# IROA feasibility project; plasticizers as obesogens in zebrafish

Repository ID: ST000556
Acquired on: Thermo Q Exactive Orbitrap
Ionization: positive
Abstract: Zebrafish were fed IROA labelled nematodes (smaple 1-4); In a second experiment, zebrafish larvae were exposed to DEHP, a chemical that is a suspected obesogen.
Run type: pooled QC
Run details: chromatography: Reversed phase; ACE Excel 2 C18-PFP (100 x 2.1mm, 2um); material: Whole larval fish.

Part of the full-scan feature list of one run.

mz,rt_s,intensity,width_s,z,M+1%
482.702,41,3.3e5,2,-,-
474.671,41,3.2e5,2,-,-
308.826,41,3.1e5,2,-,-
166.906,41,2.9e5,2,-,-
526.683,41,2.8e5,2,-,-
454.701,41,2.8e5,2,-,-
438.726,41,2.5e5,2,-,-
208.972,41,2.2e5,1,-,-
402.732,41,2.2e5,2,-,-
542.658,41,2.0e5,1,-,-
299.975,41,2.0e5,1,-,-
180.883,41,1.8e5,2,-,-
368.782,41,1.8e5,2,-,-
470.675,41,1.7e5,1,-,-
534.625,41,1.7e5,1,-,-
574.615,41,1.6e5,1,-,-
480.704,41,1.6e5,2,-,-
522.687,41,1.5e5,2,-,-
572.614,41,1.5e5,2,-,-
598.617,41,1.4e5,2,-,-
616.592,41,1.4e5,1,-,-
235.057,41,8.1e5,1,-,-
120.003,41,8.0e5,2,-,-
414.715,41,5.9e5,2,-,-
201.933,41,4.7e5,2,-,-
192.999,41,3.9e5,2,-,-
284.001,41,3.5e5,1,-,-
246.784,41,3.1e5,2,-,-
530.631,41,2.2e5,1,-,-
351.988,41,2.1e5,1,-,-
600.615,41,1.9e5,1,-,-
186.828,41,1.6e5,2,-,-
268.027,41,1.5e5,1,-,-
197.100,42,1.2e6,1,-,-
213.074,42,7.2e5,1,-,-
165.987,42,5.0e5,2,-,-
244.786,42,2.5e5,2,-,-
218.042,42,1.7e5,1,-,-
304.742,42,4.3e5,2,-,-
348.723,42,4.0e5,2,-,-
302.746,42,2.8e5,2,-,-
306.739,42,2.4e5,2,-,-
292.762,42,2.3e5,2,-,-
362.700,42,2.0e5,2,-,-
330.752,42,1.4e6,2,-,-
388.710,42,1.2e6,2,-,-
128.032,42,1.1e6,1,-,-
286.772,42,1.1e6,2,-,-
314.779,42,1.1e6,2,-,-
390.709,42,1.0e6,1,-,-
76.039,42,1.0e6,1,-,-
290.765,42,9.9e5,2,-,-
200.859,42,9.2e5,3,-,-
332.749,42,9.1e5,2,-,-
171.017,42,9.0e5,1,-,-
328.755,42,8.6e5,2,-,-
446.670,42,8.0e5,1,-,-
448.667,42,8.0e5,1,-,-
404.686,42,7.8e5,1,-,-
316.776,42,7.4e5,2,-,-
312.782,42,7.3e5,1,-,-
372.737,42,7.2e5,2,-,-
386.715,42,7.0e5,1,-,-
406.682,42,6.9e5,2,-,-
346.726,42,6.6e5,2,-,-
464.642,42,5.4e5,1,-,-
374.734,42,5.3e5,2,-,-
392.705,42,5.0e5,1,-,-
506.627,42,4.9e5,1,-,-
462.644,42,4.7e5,1,-,-
432.691,42,4.7e5,2,-,-
430.693,42,4.7e5,2,-,-
450.663,42,4.4e5,1,-,-
133.097,42,4.3e5,1,-,-
522.597,42,4.2e5,1,-,-
370.740,42,3.9e5,2,-,-
334.747,42,3.7e5,2,-,-
276.789,42,3.7e5,2,-,-
504.627,42,3.7e5,1,-,-
444.671,42,3.6e5,1,-,-
344.730,42,3.6e5,2,-,-
420.657,42,3.5e5,1,-,-
408.679,42,3.3e5,1,-,-
520.603,42,3.2e5,1,-,-
402.687,42,3.2e5,2,-,-
508.623,42,3.1e5,1,-,-
466.638,42,3.0e5,2,-,-
490.648,42,2.8e5,2,-,-
422.657,42,2.8e5,1,-,-
564.584,42,2.8e5,1,-,-
580.559,42,2.7e5,1,-,-
524.597,42,2.6e5,1,-,-
434.688,42,2.6e5,2,-,-
257.998,42,2.5e5,1,-,-
488.652,42,2.4e5,2,-,-
478.619,42,2.3e5,1,-,-
376.731,42,2.2e5,2,-,-
428.696,42,2.2e5,2,-,-
318.772,42,2.2e5,2,-,-
566.579,42,2.1e5,1,-,-
578.560,42,2.1e5,1,-,-
638.513,42,2.1e5,1,-,-
582.554,42,2.0e5,1,-,-
622.543,42,2.0e5,1,-,-
538.575,42,2.0e5,1,-,-
460.647,42,2.0e5,1,-,-
562.585,42,1.9e5,1,-,-
480.616,42,1.9e5,1,-,-
452.662,42,1.9e5,1,-,-
624.538,42,1.8e5,1,-,-
620.544,42,1.7e5,1,-,-
364.699,42,1.7e5,2,-,-
350.720,42,1.7e5,2,-,-
502.630,42,1.6e5,1,-,-
492.647,42,1.6e5,2,-,-
536.576,42,1.5e5,1,-,-
273.972,42,1.5e5,1,-,-
209.090,42,1.4e5,3,-,-
548.607,42,1.4e5,2,-,-
150.014,42,7.3e5,2,-,-
157.073,42,6.2e5,1,-,-
163.977,42,5.2e5,2,-,-
227.943,42,5.1e5,1,-,-
116.070,42,4.5e5,1,-,-
243.917,42,3.0e5,1,-,-
112.087,42,2.6e5,1,-,-
301.876,42,2.4e5,1,-,-
82.052,42,2.0e5,1,-,-
303.873,42,1.8e5,1,-,-
343.860,42,1.7e5,1,-,-
359.833,42,1.7e5,1,-,-
229.941,42,1.6e5,1,-,-
361.832,42,1.5e5,1,-,-
185.960,42,1.2e6,2,-,-
112.037,42,1.0e6,1,-,-
205.154,42,6.0e5,1,1,7
264.972,42,5.5e5,1,-,-
177.024,42,5.1e5,2,-,-
376.928,42,4.5e5,1,-,-
285.903,42,3.7e5,1,-,-
187.118,42,3.6e5,1,-,-
149.992,42,3.1e5,1,-,-
306.956,42,3.1e5,1,-,-
158.021,42,2.8e5,1,-,-
221.042,42,2.6e5,2,-,-
287.899,42,2.2e5,1,-,-
494.840,42,2.0e5,1,-,-
308.952,42,2.0e5,1,-,-
345.858,42,1.7e5,1,-,-
245.915,42,1.7e5,1,-,-
394.899,42,1.6e5,1,-,-
382.887,42,1.6e5,1,-,-
392.900,42,1.5e5,1,-,-
380.888,42,1.4e5,1,-,-
187.957,42,1.3e5,1,-,-
318.969,43,1.2e6,1,1,7
248.998,43,8.7e5,1,-,-
180.003,43,7.9e5,1,-,-
205.117,43,5.6e5,2,-,-
378.925,43,4.5e5,1,-,-
276.984,43,4.5e5,1,-,-
184.073,43,3.7e5,1,-,-
225.034,43,3.5e5,1,-,-
221.988,43,3.5e5,1,-,-
334.943,43,2.9e5,1,-,-
322.931,43,2.8e5,1,-,-
237.962,43,2.4e5,1,-,-
250.996,43,2.3e5,1,-,-
408.008,43,2.2e5,1,-,-
266.968,43,2.1e5,1,-,-
336.940,43,1.9e5,1,-,-
278.982,43,1.9e5,1,-,-
380.922,43,1.5e5,1,-,-
364.915,43,1.4e5,1,-,-
350.048,43,3.9e5,1,-,-
338.035,43,2.9e5,1,-,-
222.987,43,2.3e5,2,-,-
359.090,43,2.2e5,2,-,-
176.115,43,1.9e5,2,-,-
371.102,43,1.9e5,1,-,-
316.055,43,3.3e5,1,-,-
174.123,43,2.2e5,2,-,-
328.066,43,2.0e5,1,-,-
256.102,43,1.5e5,1,-,-
148.073,43,8.3e5,2,-,-
215.069,43,5.0e5,1,-,-
349.121,43,2.0e5,2,-,-
337.108,43,2.0e5,2,-,-
186.076,43,1.9e5,2,-,-
227.113,43,9.9e5,2,1,9
84.044,43,9.3e5,4,1,4
134.045,43,8.3e5,3,-,-
101.071,43,7.0e5,3,-,-
167.021,43,6.9e5,3,-,-
154.047,43,3.8e5,3,-,-
99.044,43,3.0e5,2,-,-
224.113,43,2.1e5,2,-,-
232.140,43,2.1e5,2,-,-
98.984,43,1.4e5,2,-,-
109.076,43,1.4e5,2,-,-
